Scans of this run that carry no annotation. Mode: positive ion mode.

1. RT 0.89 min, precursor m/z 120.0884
W below 15% | 78.048	92.062	93.061	93.075	102.050	103.038	104.062	117.062	118.070
M 15-50% | 77.044	95.054	120.085
S above 50% of base peak | 91.059	103.059	105.049

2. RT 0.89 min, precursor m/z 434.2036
W below 15% | 120.084	170.104	183.115	266.104	272.147	304.113	306.131	347.160	375.158	417.165
M 15-50% | 127.091	159.064	235.059	240.175	257.201	289.174	323.159	374.171	392.181	416.181
S above 50% of base peak | 169.101	201.073

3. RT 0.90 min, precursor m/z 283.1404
W below 15% | 70.070	103.058	110.074	119.054	121.070	130.073	130.089	134.101	147.116	150.083
M 15-50% | 74.065	84.086	118.071	123.049	144.085	146.064	147.048	165.059	182.085	188.075
S above 50% of base peak | 120.085	136.080

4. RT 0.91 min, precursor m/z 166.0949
W below 15% | 77.044	79.059	91.059	93.075	95.054	104.062	105.049	107.053	119.077	121.088
S above 50% of base peak | 103.059	120.085

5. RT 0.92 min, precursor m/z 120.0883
W below 15% | 65.045	78.049	92.060	93.074	96.057	102.051	104.061	106.052	117.059	118.069
M 15-50% | 77.044	91.058	95.054
S above 50% of base peak | 103.058	105.049

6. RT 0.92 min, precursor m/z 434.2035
W below 15% | 120.085	129.142	170.103	183.118	198.165	202.075	267.185	417.173
M 15-50% | 127.090	159.061	235.060	240.173	257.199	272.144	289.171	306.133	323.158	374.169	392.181	416.180
S above 50% of base peak | 169.100	201.072

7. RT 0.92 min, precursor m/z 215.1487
W below 15% | 84.086	86.101	110.077	125.074
M 15-50% | 70.069
S above 50% of base peak | 72.086	116.075

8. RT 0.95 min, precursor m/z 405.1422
W below 15% | 121.088	131.054	149.064	150.058	167.094	178.053
S above 50% of base peak | 120.085	166.090

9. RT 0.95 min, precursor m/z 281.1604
W below 15% | 70.071	72.086	86.102	102.059	103.059	110.069	119.052	121.087	123.048	129.107	130.091	134.098	146.064	162.062	182.082	236.188
M 15-50% | 84.086	136.080	151.127	165.058	235.184
S above 50% of base peak | 120.085

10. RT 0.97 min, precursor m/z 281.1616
W below 15% | 84.049	86.099	103.060	107.054	121.067	121.088	123.050	129.104	130.089	134.100	146.064	147.115	165.059	182.083	219.189	236.187
M 15-50% | 72.087	84.085	136.080	151.128	235.183
S above 50% of base peak | 120.085

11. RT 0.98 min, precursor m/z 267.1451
W below 15% | 84.050	84.086	86.102	103.060	110.074	116.075	120.048	121.086	127.097	130.092	136.077	136.936	140.074	147.116	152.069	165.107	166.089
M 15-50% | 123.048
S above 50% of base peak | 120.085

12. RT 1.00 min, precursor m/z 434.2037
W below 15% | 112.117	159.063	170.104	183.117	218.097	235.059	304.117	347.158	374.169	393.180	417.167
M 15-50% | 127.090	240.173	257.200	272.145	289.173	306.134	323.160	392.181	416.181
S above 50% of base peak | 169.101	201.073

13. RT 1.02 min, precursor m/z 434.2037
W below 15% | 112.116	129.143	151.091	183.117	235.060	347.158	375.157	393.184	417.168
M 15-50% | 127.091	159.062	240.174	257.201	272.147	289.172	306.132	323.159	374.171	392.179	416.180
S above 50% of base peak | 169.100	201.072

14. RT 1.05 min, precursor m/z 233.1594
W below 15% | 84.049	85.035	110.074	124.116	130.067	130.091	132.017	132.086	142.126	158.065	169.139	186.080	187.146
M 15-50% | 84.084	120.085	132.105
S above 50% of base peak | 74.065	86.101

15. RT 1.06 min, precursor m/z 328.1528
W below 15% | 70.070	84.085	105.075	123.047	130.068	131.052	133.085	147.117	150.094	161.072	171.085	179.095	181.054	196.069	265.131	292.117	310.129
M 15-50% | 110.075	120.085	178.090	264.123
S above 50% of base peak | 132.085

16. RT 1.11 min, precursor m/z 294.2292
W below 15% | 72.087	86.101	103.059	110.074	121.087	129.106	130.090	132.083	136.078	148.065	156.082	203.999	207.123	220.131	240.022	277.195	278.156
M 15-50% | 84.086	107.054	222.012
S above 50% of base peak | 120.085	206.120

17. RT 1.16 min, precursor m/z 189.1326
W below 15% | 118.068	128.054	130.091	146.064	170.028
M 15-50% | 84.086	132.106
S above 50% of base peak | 86.101

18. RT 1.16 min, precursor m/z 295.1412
W below 15% | 72.087	84.085	86.102	88.043	103.058	107.053	108.056	110.078	118.073	123.082	129.109	130.053	130.089	134.069	141.072	147.116	148.066	152.071	207.122	277.195
M 15-50% | 206.121
S above 50% of base peak | 120.085

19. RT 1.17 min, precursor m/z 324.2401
W below 15% | 74.066	120.084	129.105	136.080	146.101	147.117	153.064	166.090	175.122	179.073	185.097	237.139	250.145	258.109	279.166	307.206
M 15-50% | 132.084
S above 50% of base peak | 137.065	236.130

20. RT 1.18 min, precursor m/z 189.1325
W below 15% | 87.106	120.086	128.054	130.090	132.106	146.065	170.032
M 15-50% | 84.085
S above 50% of base peak | 86.101

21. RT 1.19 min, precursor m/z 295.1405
W below 15% | 84.050	84.086	86.102	102.059	103.058	107.053	112.117	121.088	129.109	130.091	147.117	148.060	149.025	152.076	198.093	207.123	250.187	276.139	277.200	293.150
M 15-50% | 206.122
S above 50% of base peak | 120.085

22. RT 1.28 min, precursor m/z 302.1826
W below 15% | 70.071	84.088	127.053	130.091	144.083	145.066	146.065	147.117	157.098	159.095	204.036	215.144	222.067
M 15-50% | 86.102	108.072	150.059	185.086	187.096	188.076	223.061
S above 50% of base peak | 186.093	221.062

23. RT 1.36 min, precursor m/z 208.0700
W below 15% | 91.058	103.060	107.054	117.062	118.069	129.057	134.062	144.048	147.067	163.063
M 15-50% | 128.053	148.042	162.059
S above 50% of base peak | 146.064

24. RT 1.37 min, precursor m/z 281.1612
W below 15% | 70.070	84.085	107.054	116.076	120.085	123.048	123.081	130.090	137.083	141.105	147.050	150.081	162.061	175.121	182.082	188.073	215.139
M 15-50% | 72.086	91.059	119.053	165.059
S above 50% of base peak | 136.080

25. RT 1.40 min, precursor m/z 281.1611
W below 15% | 84.085	86.101	91.060	110.075	113.109	121.069	123.087	129.107	130.092	137.082	141.106	146.064	147.050	166.060	215.135
M 15-50% | 72.086	116.075	119.054	123.049	165.058	182.085
S above 50% of base peak | 136.080

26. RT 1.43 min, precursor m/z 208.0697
W below 15% | 84.086	89.041	91.059	107.053	108.084	110.078	116.052	118.068	129.057	134.064	145.049	147.068	163.061
M 15-50% | 128.053	144.048	148.045
S above 50% of base peak | 146.064	162.059

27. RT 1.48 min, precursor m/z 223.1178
W below 15% | 84.085	86.100	91.058	93.074	95.055	103.059	105.073	108.071	111.050	117.061	120.044	121.089	130.070	146.060	149.064	159.091	166.091	185.087	186.092	206.119
M 15-50% | 134.064
S above 50% of base peak | 120.085

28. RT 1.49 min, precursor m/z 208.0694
W below 15% | 86.100	92.055	104.053	107.053	110.074	116.054	119.071	120.088	128.054	134.063	135.068	145.088	148.043	163.063	206.049
M 15-50% | 146.064
S above 50% of base peak | 144.049	162.058

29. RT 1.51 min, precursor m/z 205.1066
W below 15% | 91.059	116.064	117.062	119.072	133.088	144.048	145.087	147.068	155.063	160.078	162.060
M 15-50% | 115.059	130.069	132.085	142.069	143.077	144.084	159.096	170.063	188.074
S above 50% of base peak | 118.069	146.064

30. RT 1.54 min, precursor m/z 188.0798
W below 15% | 84.084	86.103	116.064	119.073	127.058	128.053	130.091	134.068	141.060	147.068	155.065	160.083	162.058	170.063
M 15-50% | 91.058	115.059	117.062	142.069	144.084	146.064
S above 50% of base peak | 118.069	143.077

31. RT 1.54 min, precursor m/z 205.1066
W below 15% | 91.059	116.060	117.064	119.072	144.048	145.088	147.067	155.066	160.079	162.058
M 15-50% | 115.058	130.069	132.085	142.069	143.077	144.085	159.096	170.064	188.075
S above 50% of base peak | 118.069	146.064

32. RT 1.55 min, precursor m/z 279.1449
W below 15% | 70.071	72.085	84.085	100.081	102.059	110.075	116.074	120.084	130.092	137.084	144.085	150.067	185.990
M 15-50% | 91.060	119.052
S above 50% of base peak | 136.080

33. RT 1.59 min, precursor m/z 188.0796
W below 15% | 84.086	116.063	119.073	128.053	144.053	145.087	147.068	155.065	170.064
M 15-50% | 91.059	115.058	117.062	142.069	144.084	146.064
S above 50% of base peak | 118.069	143.077

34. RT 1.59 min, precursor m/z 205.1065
W below 15% | 91.059	116.058	119.072	131.073	133.088	144.050	145.088	147.067	155.064	160.080
M 15-50% | 115.058	117.062	130.069	132.085	142.069	143.077	144.085	159.096	170.064	188.074
S above 50% of base peak | 118.069	146.064

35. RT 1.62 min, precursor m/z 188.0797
W below 15% | 116.064	119.072	128.053	145.087	155.065	170.064
M 15-50% | 91.059	115.059	117.062	142.069	144.084	146.064
S above 50% of base peak | 118.069	143.077

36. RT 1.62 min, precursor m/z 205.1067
W below 15% | 91.059	116.062	117.062	119.072	133.088	145.088	147.068	155.065	160.079	171.066	188.074
M 15-50% | 115.059	130.069	132.085	142.069	143.077	144.085	159.096	170.064
S above 50% of base peak | 118.069	146.064

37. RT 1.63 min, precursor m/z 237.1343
W below 15% | 72.086	103.058	110.074	115.057	121.069	130.090	144.085	148.078	148.117	149.064	166.087	220.139
M 15-50% | 107.053
S above 50% of base peak | 120.084

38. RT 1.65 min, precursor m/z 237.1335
W below 15% | 84.086	103.058	110.076	121.088	141.108	144.085	149.065	175.128	220.138
M 15-50% | 107.054	166.089
S above 50% of base peak | 120.085

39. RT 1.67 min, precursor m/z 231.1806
W below 15% | 70.072	84.086	116.072	120.084	129.105	132.107
M 15-50% | 72.086
S above 50% of base peak | 86.101

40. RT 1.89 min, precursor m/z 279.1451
W below 15% | 70.071	84.086	86.101	109.072	118.091	137.083
M 15-50% | 91.058	100.079	116.076	119.052	120.086
S above 50% of base peak | 136.080

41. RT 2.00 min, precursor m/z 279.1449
W below 15% | 70.070	84.085	107.052	110.073	114.061	120.058	120.084	130.093	137.083	149.029
M 15-50% | 91.059	116.075	119.053
S above 50% of base peak | 136.080

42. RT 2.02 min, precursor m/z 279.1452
W below 15% | 70.070	72.085	86.103	110.076	111.084	114.060	118.078	130.071	137.082	149.032	156.086
M 15-50% | 91.059	116.075	119.054	120.085
S above 50% of base peak | 136.080

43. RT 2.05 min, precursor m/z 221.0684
W below 15% | 70.071	109.077	158.074	159.081	169.067	170.073	187.094
M 15-50% | 107.065
S above 50% of base peak | 108.073	185.087	186.094

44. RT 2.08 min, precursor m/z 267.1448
W below 15% | 74.066	84.084	86.103	119.077	121.090	158.105	221.133	250.146
M 15-50% | 137.063	166.090
S above 50% of base peak | 120.085

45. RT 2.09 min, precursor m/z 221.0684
W below 15% | 81.063	169.068	170.075	187.100
M 15-50% | 107.064
S above 50% of base peak | 108.073	185.086	186.092

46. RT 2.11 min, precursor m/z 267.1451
W below 15% | 72.085	74.065	84.086	86.103	91.059	97.974	103.058	110.075	121.088	130.070	131.052	136.081	136.934	149.063	162.059	167.095	176.105	179.077
M 15-50% | 137.063	166.091
S above 50% of base peak | 120.085

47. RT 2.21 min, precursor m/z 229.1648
W below 15% | 69.076	84.085	87.103	93.076	110.076	117.075
M 15-50% | 70.070
S above 50% of base peak | 86.101	116.075

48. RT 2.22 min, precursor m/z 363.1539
W below 15% | 60.064	86.039	110.076	111.058	113.074	120.085	167.106	176.069	232.112	261.109	276.099	279.120	285.100	305.100
M 15-50% | 260.107	278.117
S above 50% of base peak | 304.095

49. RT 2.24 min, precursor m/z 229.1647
W below 15% | 69.075	84.085	87.104	117.079	130.091	164.034
M 15-50% | 70.071
S above 50% of base peak | 86.101	116.075

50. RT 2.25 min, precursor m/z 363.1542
W below 15% | 86.040	101.075	110.073	119.084	120.085	129.104	132.106	140.074	143.122	144.086	148.044	167.110	176.071	184.112	197.139	231.081	232.111	279.124	305.102
M 15-50% | 260.107	278.116
S above 50% of base peak | 304.096

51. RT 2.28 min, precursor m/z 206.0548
W below 15% | 84.086	104.053	118.070	120.087	133.051	146.064	162.058	179.059
M 15-50% | 148.044	160.042
S above 50% of base peak | 132.049	178.053

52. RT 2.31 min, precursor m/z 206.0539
W below 15% | 86.104	104.053	105.052	116.054	118.069	133.051	146.064	148.044	160.042	179.056
M 15-50% | 162.059
S above 50% of base peak | 132.048	178.053

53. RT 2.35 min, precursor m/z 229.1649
W below 15% | 69.076	84.085	110.076	117.079	123.045	132.106	149.064	163.078	182.118
M 15-50% | 70.071	72.086
S above 50% of base peak | 86.102	116.075

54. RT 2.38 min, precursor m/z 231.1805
W below 15% | 69.075	71.073	84.084	87.104	110.074	117.080	120.084	130.090	132.106
M 15-50% | 70.070
S above 50% of base peak | 72.086	86.101	116.075

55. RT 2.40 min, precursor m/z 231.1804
W below 15% | 69.076	73.089	84.085	87.105	110.076	117.078	120.083	129.108	130.089	132.106
M 15-50% | 70.070
S above 50% of base peak | 72.086	86.101	116.074

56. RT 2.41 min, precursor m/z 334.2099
W below 15% | 72.085	74.065	84.049	110.074	129.106	140.075	155.086	157.100	185.168	187.112	187.148	197.133	215.142	272.163
M 15-50% | 86.102	102.060	112.080	132.106	173.096	175.110	233.153
S above 50% of base peak | 130.091

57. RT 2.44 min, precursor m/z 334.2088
W below 15% | 84.049	84.086	110.076	112.079	147.119	157.102	185.167	187.146	203.106	215.143	232.112	272.163
M 15-50% | 102.059	132.105	155.086	156.078	173.096	175.112	187.112	233.152
S above 50% of base peak | 86.102	130.090

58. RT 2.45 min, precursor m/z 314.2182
W below 15% | 70.070	72.087	84.051	84.085	86.103	116.074	120.087	125.073	136.077	140.075	147.052	147.116	175.126	208.044	209.031	218.152	312.195
M 15-50% | 129.106	130.091	156.081	268.205
S above 50% of base peak | 110.076

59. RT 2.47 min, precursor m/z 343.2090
W below 15% | 70.070	72.087	84.086	86.101	91.059	110.076	116.078	120.085	137.080	155.084	156.082	157.102	165.062	187.111	213.088	231.103	239.146	244.170	285.100	309.147
M 15-50% | 119.053
S above 50% of base peak | 136.079

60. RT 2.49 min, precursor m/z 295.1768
W below 15% | 100.081	110.075	119.054	123.048	147.049	156.110	182.086	201.128	207.123	233.102
M 15-50% | 84.084	107.053	120.084	129.106	130.091	136.079	137.064	147.118	165.056	236.132
S above 50% of base peak | 86.101	206.121

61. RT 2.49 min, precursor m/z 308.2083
W below 15% | 84.086	86.101	107.053	120.084	130.090	138.114	150.119	156.081	205.173	206.120	220.186	222.172	222.200	246.202	265.213	267.191
M 15-50% | 110.075	221.168	262.195	266.190
S above 50% of base peak | 137.111	264.210

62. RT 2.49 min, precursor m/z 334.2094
W below 15% | 70.071	74.066	110.073	131.093	136.080	141.069	187.149	197.132	215.139	243.134
M 15-50% | 84.049	86.101	102.059	112.080	132.105	155.085	157.101	173.096	175.113	232.111	233.153
S above 50% of base peak | 130.090

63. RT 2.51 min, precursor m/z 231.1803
W below 15% | 73.089	84.084	87.103	110.077	117.078	120.085	130.088	132.106
M 15-50% | 70.071
S above 50% of base peak | 72.086	86.101	116.075

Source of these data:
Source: Mus musculus
Acquired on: impact
This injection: treatment: uninfected control; health: healthy; time: day 90 post-infection; extract: 50% methanol; method: LC-MS C18 positive ESI, maXis Impact; material: feces; infection phase: post; latitude and longitude as deposited: 32.84 N, 117.26 W
Keywords: Chagas, fecal, Trypanosoma cruzi
